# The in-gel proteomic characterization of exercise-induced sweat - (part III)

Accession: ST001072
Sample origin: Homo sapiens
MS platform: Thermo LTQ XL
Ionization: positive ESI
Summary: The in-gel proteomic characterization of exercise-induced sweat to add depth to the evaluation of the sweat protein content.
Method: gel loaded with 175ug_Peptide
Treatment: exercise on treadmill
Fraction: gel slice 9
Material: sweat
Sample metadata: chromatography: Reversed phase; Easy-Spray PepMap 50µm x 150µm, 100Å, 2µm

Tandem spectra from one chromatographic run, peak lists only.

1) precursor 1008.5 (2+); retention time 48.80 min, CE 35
m/z|INTENSITY %
601.4|7
657.8|8
714.6|13
758.4|25
780.3|13
827.6|7
836.7|80
845.5|26
894.3|14
932.5|55
933.6|15
942.8|11
951.3|100
971.6|46
972.6|9
989.7|11
990.8|23
991.7|22
1045.6|60
1046.7|10
1084.6|29
1171.8|9
1201.8|48
1202.9|14
1240.6|7
1314.8|18
1427.9|10
1559.0|7

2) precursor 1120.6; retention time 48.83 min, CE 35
m/z|INTENSITY %
551.3|8
666.3|8
761.3|8
765.3|8
860.6|14
878.6|28
906.6|11
934.5|8
973.6|13
979.2|7
989.3|13
990.4|10
991.6|20
1006.8|16
1007.5|71
1021.5|19
1059.8|9
1074.7|10
1075.6|16
1076.7|11
1084.5|8
1085.5|15
1092.6|59
1101.8|24
1102.7|100
1103.6|71
1104.8|8
1106.8|7

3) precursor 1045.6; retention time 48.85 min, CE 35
m/z|INTENSITY %
503.6|4
521.2|7
584.3|4
634.3|4
698.5|6
741.6|7
758.6|25
828.6|5
845.6|7
930.9|4
932.5|5
983.4|12
985.5|5
992.5|4
997.6|11
998.8|5
1000.9|6
1001.7|27
1009.6|13
1010.5|10
1011.7|4
1015.0|5
1015.7|36
1017.5|4
1027.1|31
1027.7|100
1028.7|43
1029.8|4

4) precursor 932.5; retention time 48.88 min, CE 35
m/z|INTENSITY %
390.1|5
521.3|10
590.4|6
723.5|6
740.3|6
741.5|22
758.4|13
817.9|6
845.6|6
870.5|11
879.3|7
882.2|6
884.4|15
885.5|12
887.9|9
888.5|32
889.6|6
895.9|14
896.8|9
897.6|9
898.6|6
902.6|47
903.9|7
909.1|8
914.0|37
914.6|100
915.6|38
918.4|10

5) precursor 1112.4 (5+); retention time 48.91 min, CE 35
m/z|INTENSITY %
836.9|18
932.5|23
951.9|17
953.9|21
959.4|38
1045.6|26
1053.5|53
1171.2|22
1171.9|28
1196.6|60
1201.2|19
1202.0|37
1220.6|21
1225.2|100
1251.7|16
1253.4|55
1258.5|17
1277.9|15
1281.5|24
1282.3|28
1289.4|15
1332.3|21
1334.5|19
1343.5|26
1344.3|18
1437.3|15
1438.1|32
1439.2|19

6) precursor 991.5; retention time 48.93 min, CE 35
m/z|INTENSITY %
480.3|6
551.5|9
649.4|6
664.4|12
692.4|9
747.3|6
761.3|9
763.5|8
764.5|10
765.5|6
777.6|9
779.5|9
805.5|13
860.5|16
861.5|6
876.6|13
877.7|15
878.5|85
892.5|20
945.2|7
946.5|25
947.7|7
956.6|17
962.9|21
963.6|55
972.7|25
973.6|100
974.6|100

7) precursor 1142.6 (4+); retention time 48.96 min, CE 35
m/z|INTENSITY %
758.4|24
836.6|24
848.3|20
932.5|54
951.1|24
951.8|23
953.2|30
959.0|51
1036.0|22
1045.7|44
1111.1|20
1126.6|22
1130.0|28
1169.5|27
1201.7|77
1203.0|20
1207.4|22
1213.1|32
1258.8|22
1259.6|21
1265.1|20
1288.8|24
1332.0|27
1337.8|22
1429.1|39
1437.4|76
1438.1|100
1694.9|21

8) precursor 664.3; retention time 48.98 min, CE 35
m/z|INTENSITY %
252.1|9
324.3|3
347.2|8
365.1|6
437.3|4
438.4|5
478.3|5
516.3|4
527.2|4
533.1|5
535.4|4
550.5|7
551.3|25
570.0|4
579.2|6
601.4|4
604.8|4
618.0|6
619.3|18
620.4|4
627.9|4
628.8|11
629.5|11
636.4|46
645.6|17
646.4|84
647.4|100

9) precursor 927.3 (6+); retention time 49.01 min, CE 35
m/z|INTENSITY %
758.5|39
780.0|25
780.8|21
853.9|29
858.6|28
882.2|30
896.5|19
900.2|34
903.8|51
909.5|22
911.3|19
968.3|36
972.9|29
1001.0|31
1009.2|22
1033.8|22
1110.7|31
1129.4|24
1130.0|20
1138.5|39
1144.7|20
1157.8|36
1175.1|19
1179.4|24
1196.6|22
1201.4|100
1220.3|20
1296.9|24

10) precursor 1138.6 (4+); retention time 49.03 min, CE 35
m/z|INTENSITY %
836.6|19
932.6|22
951.2|19
958.9|28
1024.4|23
1025.2|17
1045.7|21
1063.3|29
1075.9|26
1091.7|16
1093.7|15
1094.7|16
1109.6|33
1118.1|15
1119.6|100
1120.7|92
1123.0|37
1201.6|47
1202.6|19
1250.8|15
1251.5|17
1253.5|15
1325.8|18
1332.2|23
1429.1|33
1437.5|40
1438.5|23
1440.6|16

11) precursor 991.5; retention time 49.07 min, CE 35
m/z|INTENSITY %
551.3|13
649.4|6
664.4|10
692.5|7
761.4|11
763.5|8
764.5|5
765.5|7
777.4|10
779.5|10
805.6|15
850.5|7
860.4|16
861.3|8
862.7|9
874.5|5
876.6|14
877.7|20
878.6|100
892.6|22
946.5|25
955.4|8
956.6|20
962.8|16
963.6|66
972.8|34
973.5|96
974.5|96

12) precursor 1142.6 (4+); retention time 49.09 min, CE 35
m/z|INTENSITY %
845.4|26
848.3|22
932.5|45
951.1|18
951.8|24
953.2|21
958.9|35
998.6|25
1045.5|42
1046.7|20
1084.5|18
1110.9|30
1115.9|20
1169.7|21
1175.3|18
1201.1|32
1201.9|53
1212.7|21
1213.4|24
1245.5|20
1251.0|26
1259.1|28
1289.2|26
1332.4|21
1338.4|18
1429.0|29
1437.5|100
1438.5|50

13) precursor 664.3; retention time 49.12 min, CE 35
m/z|INTENSITY %
252.1|7
347.2|6
365.3|6
437.2|6
438.2|4
476.4|4
478.3|6
533.4|6
534.4|4
535.3|4
537.4|4
550.1|12
551.2|26
579.4|6
601.2|5
604.7|6
617.9|5
619.3|20
620.3|5
621.6|4
627.9|6
628.8|11
629.5|16
635.9|7
636.5|45
645.2|9
646.2|76
647.4|100

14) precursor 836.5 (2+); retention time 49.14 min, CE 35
m/z|INTENSITY %
601.4|33
602.2|16
627.4|57
628.5|21
658.1|25
714.5|31
715.1|35
740.5|68
741.5|30
758.5|44
759.4|14
780.7|12
800.5|14
809.5|12
810.3|15
818.7|57
819.5|28
827.6|48
828.5|13
896.6|17
897.5|12
914.5|16
932.5|94
933.6|45
1045.7|100
1046.6|53
1201.7|49
1202.8|32

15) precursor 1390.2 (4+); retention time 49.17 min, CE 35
m/z|INTENSITY %
836.6|21
932.5|31
951.2|27
1045.6|29
1120.6|20
1201.5|42
1202.5|23
1315.8|33
1335.1|23
1343.6|56
1344.5|19
1372.1|19
1437.3|35
1438.0|51
1475.0|26
1480.5|74
1481.3|32
1505.8|35
1523.8|30
1556.6|25
1561.2|49
1561.9|22
1594.6|100
1613.1|21
1626.9|28
1632.5|26
1633.3|36
1670.2|46

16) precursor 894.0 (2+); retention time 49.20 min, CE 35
m/z|INTENSITY %
473.0|17
601.6|25
658.1|21
714.4|20
742.5|65
743.6|27
758.6|42
759.6|17
780.0|16
780.7|13
827.5|15
836.8|84
845.6|28
846.7|18
855.5|60
858.0|16
872.1|17
874.8|20
875.8|50
876.6|30
879.3|16
932.6|87
933.7|24
1011.4|20
1045.6|100
1046.7|45
1201.8|51
1202.9|26

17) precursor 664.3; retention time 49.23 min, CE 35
m/z|INTENSITY %
252.1|7
324.2|4
347.3|8
363.5|4
365.3|4
433.3|4
437.2|7
438.3|5
478.3|6
527.8|5
533.4|6
534.4|4
535.3|7
550.5|8
551.3|27
570.0|5
571.0|4
579.1|4
604.9|6
617.9|9
619.4|21
620.1|7
628.2|13
629.3|23
636.3|57
645.8|34
646.5|100
647.4|98

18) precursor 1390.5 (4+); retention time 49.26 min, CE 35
m/z|INTENSITY %
932.6|43
951.4|66
1045.6|39
1201.5|59
1315.9|50
1335.0|29
1343.4|39
1344.0|32
1428.7|24
1437.7|93
1438.6|24
1480.3|40
1481.0|51
1505.9|48
1523.7|31
1543.6|28
1556.0|45
1557.0|37
1561.4|61
1562.0|24
1580.1|27
1588.4|29
1589.6|28
1594.3|82
1613.0|29
1627.2|24
1632.9|100
1670.7|31

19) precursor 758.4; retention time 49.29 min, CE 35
m/z|INTENSITY %
262.1|7
270.1|8
383.4|6
480.3|15
495.3|7
521.5|9
566.3|10
567.3|10
601.3|9
602.5|7
622.0|8
643.9|19
645.1|9
673.4|7
680.3|9
697.9|7
698.6|28
711.6|8
712.7|9
713.5|8
714.4|41
721.3|7
722.2|26
723.5|13
739.2|18
739.8|26
740.5|100
741.5|98

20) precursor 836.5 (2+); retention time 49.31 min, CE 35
m/z|INTENSITY %
601.6|43
627.4|58
628.6|20
658.1|26
714.8|43
722.6|17
740.6|55
741.7|38
758.5|49
759.5|20
776.9|13
780.8|11
800.6|19
809.6|12
814.5|12
817.6|22
818.4|36
819.2|36
827.6|46
878.9|11
896.5|14
914.6|19
932.6|100
933.6|37
1045.6|94
1046.6|53
1201.8|46
1202.8|23

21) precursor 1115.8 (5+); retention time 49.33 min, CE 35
m/z|INTENSITY %
758.5|24
836.9|25
932.6|41
951.5|23
959.4|32
964.4|27
1045.7|29
1093.7|23
1094.9|20
1097.6|26
1098.4|35
1099.8|85
1100.6|25
1102.8|36
1103.5|100
1171.2|24
1175.6|29
1185.6|21
1200.1|22
1201.1|22
1201.9|36
1225.0|44
1228.8|60
1256.7|20
1257.4|28
1286.1|24
1343.1|20
1344.0|24

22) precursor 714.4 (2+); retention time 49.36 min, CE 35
m/z|INTENSITY %
383.3|23
468.3|10
496.5|9
583.4|9
592.8|7
599.8|11
601.5|100
627.4|9
654.8|10
658.1|12
667.8|8
669.5|15
670.7|11
678.2|11
693.2|7
694.0|9
695.2|9
696.2|93
697.2|43
705.6|27
758.5|27
759.5|8
845.6|12
932.5|81
933.7|25
1045.6|49
1046.6|17
1201.8|9

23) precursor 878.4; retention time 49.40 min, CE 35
m/z|INTENSITY %
480.2|6
551.3|12
579.4|6
650.4|8
651.3|7
664.4|13
666.4|6
692.4|8
741.5|5
744.5|4
747.4|8
748.3|7
749.4|6
761.4|16
762.4|6
763.5|10
764.6|10
765.4|56
779.3|15
832.5|9
833.5|20
842.6|8
843.4|14
849.7|8
850.5|68
859.8|20
860.6|86
861.5|100

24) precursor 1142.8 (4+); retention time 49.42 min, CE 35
m/z|INTENSITY %
758.4|35
836.7|30
839.1|27
845.5|28
932.6|53
951.1|31
951.8|29
958.7|55
1045.6|52
1113.8|25
1126.9|32
1169.6|31
1201.5|92
1213.0|39
1251.3|34
1259.4|41
1265.2|42
1288.6|39
1325.9|44
1332.1|25
1335.0|25
1338.5|27
1380.4|29
1429.1|51
1437.2|89
1437.9|100
1438.6|84
1440.3|29

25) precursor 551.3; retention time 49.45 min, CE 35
m/z|INTENSITY %
249.1|4
252.1|21
324.0|4
347.2|10
363.2|7
365.2|3
381.2|4
409.1|4
437.0|11
438.2|13
457.0|6
457.9|3
505.2|3
506.4|14
515.2|7
516.3|17
522.7|7
523.3|22
531.0|8
532.5|16
533.2|59
534.3|100

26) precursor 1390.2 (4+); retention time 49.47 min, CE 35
m/z|INTENSITY %
836.5|24
932.6|31
951.4|37
1045.6|41
1201.6|55
1202.7|27
1316.1|73
1334.9|34
1343.2|28
1344.1|68
1375.2|27
1428.6|23
1437.7|99
1438.6|56
1475.2|23
1481.1|52
1505.9|55
1523.9|49
1556.8|34
1561.5|100
1588.7|26
1594.7|63
1595.8|27
1627.0|22
1632.6|31
1633.3|46
1670.4|29
1830.6|24

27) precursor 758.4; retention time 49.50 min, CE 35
m/z|INTENSITY %
270.1|8
365.4|7
479.6|6
480.4|9
497.4|6
566.4|8
567.4|9
584.4|6
622.3|9
644.1|14
645.1|8
663.5|6
673.3|13
696.4|10
697.5|9
698.6|30
705.4|6
712.0|12
713.8|7
714.6|27
722.5|18
723.4|17
724.5|6
738.4|9
739.2|12
739.9|68
740.6|100
741.6|76

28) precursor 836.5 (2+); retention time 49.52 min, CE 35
m/z|INTENSITY %
526.3|15
601.4|25
602.1|15
627.4|64
628.6|14
658.2|27
714.5|27
715.1|18
722.1|16
740.5|66
741.6|21
758.5|46
759.5|14
789.8|14
800.2|19
809.7|14
818.0|53
818.7|60
827.5|27
896.7|15
914.6|17
932.5|99
933.7|33
1045.6|100
1046.7|26
1201.8|47
1202.6|17
1314.9|19

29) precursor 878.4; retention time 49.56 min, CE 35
m/z|INTENSITY %
480.2|6
534.2|4
551.4|10
579.4|8
648.3|5
650.4|9
651.4|6
664.4|11
666.4|5
692.6|9
747.4|6
748.4|6
749.5|6
761.3|15
762.3|7
763.6|11
764.8|12
765.6|54
779.4|16
832.6|8
833.5|17
842.4|5
843.5|16
849.8|10
850.5|58
859.8|20
860.5|85
861.5|100

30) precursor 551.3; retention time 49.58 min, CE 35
m/z|INTENSITY %
252.1|19
267.2|4
288.2|3
324.2|5
347.2|11
363.3|9
381.1|4
409.3|5
419.2|6
437.3|13
438.2|11
457.0|6
466.3|4
480.2|3
488.1|4
490.5|3
492.0|4
505.1|4
506.3|15
507.2|7
512.9|4
515.1|11
516.3|13
523.2|35
531.2|6
532.7|37
533.5|60
534.4|100

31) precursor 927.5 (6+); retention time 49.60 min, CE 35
m/z|INTENSITY %
379.9|23
758.4|31
762.1|19
780.3|36
836.8|27
854.0|41
858.6|43
882.3|35
900.1|27
903.7|45
909.2|29
910.0|20
912.7|17
957.6|44
968.5|39
972.9|27
1009.5|18
1033.3|19
1110.6|26
1129.3|20
1138.2|35
1144.7|34
1157.8|45
1179.5|49
1182.1|36
1196.8|25
1201.3|100
1296.8|30

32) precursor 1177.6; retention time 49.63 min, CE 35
m/z|INTENSITY %
551.6|15
664.2|10
779.1|8
836.5|13
850.5|13
860.3|17
861.3|9
878.3|27
935.2|8
947.4|10
973.6|12
1046.4|13
1063.4|12
1064.6|51
1074.6|8
1078.5|17
1085.4|15
1102.6|16
1114.2|10
1132.8|16
1141.4|10
1142.5|16
1149.1|18
1149.8|33
1157.0|11
1158.6|29
1159.7|100
1160.6|70

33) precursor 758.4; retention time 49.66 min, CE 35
m/z|INTENSITY %
359.2|11
480.4|8
489.3|9
567.4|10
573.3|8
583.7|10
601.4|11
621.9|9
629.2|8
643.7|30
644.6|13
663.9|8
664.8|9
673.5|10
680.4|12
694.8|8
696.3|8
697.8|11
698.7|36
711.9|23
714.4|60
722.1|46
723.5|24
737.8|16
739.0|13
739.8|51
740.5|100
741.4|87

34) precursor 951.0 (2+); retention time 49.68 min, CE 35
m/z|INTENSITY %
343.3|6
587.2|8
601.6|10
658.1|16
714.6|7
758.6|18
780.5|11
827.9|7
828.6|10
836.8|100
837.7|28
845.5|16
846.6|11
856.6|30
857.5|19
930.0|7
932.6|69
933.6|30
934.3|14
942.4|11
1045.7|56
1046.7|21
1056.7|12
1125.7|7
1201.7|36
1202.7|19
1314.9|10
1315.8|10

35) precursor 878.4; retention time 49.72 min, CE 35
m/z|INTENSITY %
480.3|6
551.3|10
579.2|9
650.4|8
651.4|6
664.3|13
666.5|6
692.3|9
733.1|5
741.5|6
747.4|6
748.4|5
749.5|8
761.3|16
762.4|5
763.4|10
764.4|9
765.4|62
779.5|14
832.3|11
833.5|22
842.3|7
843.4|17
849.7|5
850.4|61
859.9|32
860.7|100
861.6|81

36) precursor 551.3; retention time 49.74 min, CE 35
m/z|INTENSITY %
249.0|3
252.2|24
324.1|3
347.2|8
363.3|8
365.2|4
381.3|4
419.1|4
437.2|13
438.2|11
456.9|9
458.0|3
463.2|3
466.3|3
480.4|4
491.8|6
504.6|4
506.2|12
507.1|8
514.9|11
515.6|5
516.4|11
523.2|34
531.0|11
532.6|23
533.2|75
534.2|100
551.1|4

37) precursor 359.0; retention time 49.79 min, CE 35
m/z|INTENSITY %
212.1|19
245.1|7
269.2|5
270.1|4
271.0|3
272.2|3
298.7|3
313.0|4
314.2|5
315.1|7
317.4|7
323.1|4
330.5|5
331.3|10
338.9|6
340.2|20
341.0|100
342.1|24
350.3|3
358.9|8

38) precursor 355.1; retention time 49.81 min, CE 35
m/z|INTENSITY %
267.0|100
284.4|3
285.1|13
311.1|4
314.0|5
335.1|3
336.4|10
337.1|31
338.0|5
339.0|4
345.6|3

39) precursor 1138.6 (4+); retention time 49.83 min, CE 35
m/z|INTENSITY %
932.6|45
951.4|42
1027.1|33
1032.5|41
1038.9|35
1063.9|37
1068.6|37
1075.7|33
1104.8|37
1107.0|46
1116.2|38
1117.2|37
1120.6|100
1121.7|53
1123.8|57
1124.5|40
1169.2|37
1201.3|54
1201.9|43
1208.1|42
1326.0|35
1332.4|44
1335.3|40
1337.8|34
1429.1|38
1432.0|44
1437.6|64
1438.4|63

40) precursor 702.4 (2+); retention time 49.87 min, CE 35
m/z|INTENSITY %
486.1|12
494.4|19
565.5|18
588.0|22
606.2|12
608.3|15
636.4|11
642.9|22
645.2|41
653.9|34
654.5|18
656.0|16
665.8|20
666.9|11
679.8|15
683.9|100
685.0|38
693.4|68
694.1|22
839.6|29
910.6|47
911.7|13
1009.6|21
1080.7|22
1081.6|15
1209.7|21
1306.7|13
1307.9|12

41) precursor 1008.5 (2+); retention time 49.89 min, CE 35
m/z|INTENSITY %
601.4|12
658.3|16
758.4|39
780.2|20
828.1|17
836.5|68
837.3|82
845.5|39
894.5|13
932.6|76
933.6|26
942.4|26
951.1|80
951.9|100
971.6|59
972.6|27
990.3|19
991.3|65
1045.6|74
1046.7|36
1084.5|38
1085.4|15
1201.7|63
1202.8|32
1240.8|15
1314.8|22
1315.9|14
1428.0|13

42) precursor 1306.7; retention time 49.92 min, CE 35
m/z|INTENSITY %
700.4|7
718.3|7
750.8|9
768.8|8
817.6|7
839.7|8
845.5|16
873.7|10
888.3|7
891.6|7
910.6|15
958.6|8
986.6|6
1004.7|13
1043.5|7
1061.4|6
1080.5|10
1114.3|7
1142.8|8
1161.0|8
1191.6|9
1202.1|7
1262.3|6
1270.7|15
1286.0|22
1288.1|20
1288.9|100
1291.4|6

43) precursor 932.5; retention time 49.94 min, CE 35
m/z|INTENSITY %
281.5|5
521.3|9
698.4|9
741.4|19
758.5|28
795.7|6
817.5|16
818.5|6
842.1|6
845.7|6
872.7|9
883.0|6
884.5|9
885.9|13
888.4|28
893.8|5
895.4|13
896.4|17
897.6|9
898.4|7
900.2|13
901.9|7
902.6|30
912.0|7
913.2|16
913.9|26
914.5|100
915.5|26

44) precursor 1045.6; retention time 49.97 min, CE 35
m/z|INTENSITY %
521.2|5
566.4|4
585.5|5
601.7|5
698.5|4
758.6|12
827.6|6
845.4|8
930.9|6
932.0|6
983.2|6
983.9|8
985.0|5
992.9|6
997.6|6
998.8|6
1001.6|30
1003.0|5
1006.9|7
1009.5|18
1010.6|7
1015.7|28
1023.5|4
1024.7|5
1026.7|13
1027.6|100
1028.5|25
1030.2|6

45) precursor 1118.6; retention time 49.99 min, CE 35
m/z|INTENSITY %
480.3|6
761.4|9
779.6|8
852.7|4
860.6|5
878.5|18
892.6|8
934.5|6
973.6|5
989.2|10
990.2|6
991.3|7
1007.6|40
1021.6|9
1058.6|5
1059.8|7
1067.0|6
1074.2|7
1075.1|5
1081.7|8
1085.5|14
1091.7|7
1092.5|22
1093.1|5
1097.5|5
1100.2|7
1102.3|100
1103.5|67

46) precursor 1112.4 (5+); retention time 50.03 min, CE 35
m/z|INTENSITY %
758.4|17
836.9|20
932.5|20
951.7|16
958.6|24
959.3|28
1045.6|28
1053.1|60
1094.7|16
1143.2|15
1171.4|46
1196.4|59
1201.1|24
1202.0|39
1202.8|15
1220.3|28
1224.9|100
1251.5|14
1253.5|27
1258.2|14
1266.0|17
1281.9|30
1334.5|14
1343.2|21
1344.0|25
1429.4|15
1437.3|22
1438.0|42

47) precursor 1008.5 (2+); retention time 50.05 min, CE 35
m/z|INTENSITY %
601.6|10
714.7|14
758.5|25
759.6|12
780.2|12
836.8|100
837.7|21
845.5|28
932.5|55
933.5|20
942.5|14
943.3|12
951.0|41
951.8|74
971.4|42
972.6|28
977.9|9
990.5|20
991.4|39
1045.6|42
1046.7|23
1084.7|26
1085.7|14
1201.7|54
1202.8|28
1240.6|11
1315.0|23
1428.0|11

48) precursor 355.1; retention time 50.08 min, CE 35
m/z|INTENSITY %
267.0|100
285.0|10
311.1|4
314.1|4
327.1|5
335.1|7
336.3|7
337.0|38
337.9|3
339.1|5
354.9|4

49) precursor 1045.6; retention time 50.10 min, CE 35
m/z|INTENSITY %
503.4|6
521.1|15
634.4|8
652.3|9
758.5|15
827.7|6
908.9|6
914.6|6
931.2|9
971.6|6
982.2|6
985.3|6
992.7|8
997.5|10
998.9|11
1001.6|37
1006.8|12
1009.0|8
1009.6|23
1010.6|17
1015.6|36
1019.2|6
1024.1|8
1026.1|9
1026.9|37
1027.7|100
1028.6|36
1029.7|8

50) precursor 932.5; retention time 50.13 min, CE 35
m/z|INTENSITY %
503.4|5
521.3|6
539.4|5
758.3|11
817.8|12
829.2|5
836.8|5
837.7|5
867.9|7
869.0|5
870.1|6
872.5|8
884.1|9
884.8|5
885.7|10
886.4|6
888.6|19
895.8|15
896.7|8
897.5|8
900.5|7
902.6|33
904.1|9
910.1|9
911.8|6
913.5|26
914.5|100
915.5|24

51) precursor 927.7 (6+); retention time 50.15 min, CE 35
m/z|INTENSITY %
762.1|24
780.4|21
812.9|53
813.8|19
854.5|18
858.4|27
882.2|24
890.7|23
904.1|42
907.0|31
908.2|26
909.1|100
910.0|21
912.6|19
963.7|18
968.2|23
973.1|25
990.6|23
1001.2|19
1008.8|22
1034.3|18
1129.6|19
1138.1|27
1144.4|28
1157.8|22
1179.6|23
1201.3|39
1296.7|19
